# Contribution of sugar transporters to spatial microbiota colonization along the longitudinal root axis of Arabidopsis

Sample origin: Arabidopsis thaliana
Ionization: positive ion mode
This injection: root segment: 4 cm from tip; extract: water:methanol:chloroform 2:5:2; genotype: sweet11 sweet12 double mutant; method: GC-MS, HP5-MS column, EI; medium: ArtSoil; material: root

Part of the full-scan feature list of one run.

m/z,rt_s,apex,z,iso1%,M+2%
85.0,548,1.9e3,-,-,-
203.1,548,1.8e3,-,-,-
239.0,548,1.7e3,-,-,-
185.0,548,1.6e3,-,-,-
254.1,549,3.8e3,1,28,12
180.0,549,8.0e3,1,22,10
136.0,549,2.9e3,-,-,-
215.0,550,1.8e3,-,-,-
217.0,550,1.7e3,-,-,-
261.0,551,1.8e3,-,-,-
196.0,552,2.2e3,1,25,-
341.0,553,3.8e3,1,33,27
429.1,553,1.8e3,1,46,-
183.0,553,3.0e3,-,-,-
221.0,553,1.7e3,-,-,-
115.0,555,3.4e3,-,-,-
281.0,555,2.8e3,-,-,-
129.0,556,2.0e3,-,-,-
179.0,556,1.6e3,-,-,-
144.0,556,1.5e3,-,-,-
227.1,556,4.6e3,1,17,-
292.1,557,1.4e4,1,27,17
133.0,557,5.4e3,-,-,-
205.1,557,5.4e3,-,-,-
102.0,557,4.3e3,-,-,-
307.1,557,2.9e3,-,-,-
217.0,557,2.0e3,-,-,-
206.0,557,1.6e3,-,-,-
103.0,557,7.3e3,-,-,-
183.0,557,2.0e3,-,-,-
117.0,557,5.2e3,-,-,-
101.0,558,3.6e3,-,-,-
116.0,558,2.7e3,-,-,-
431.1,558,1.5e3,1,27,-
341.0,558,9.2e3,1,33,25
429.1,558,4.5e3,1,42,-
324.9,558,2.1e3,1,37,-
222.0,558,2.1e3,1,19,-
100.1,559,2.5e3,-,-,-
86.0,559,2.4e3,-,-,-
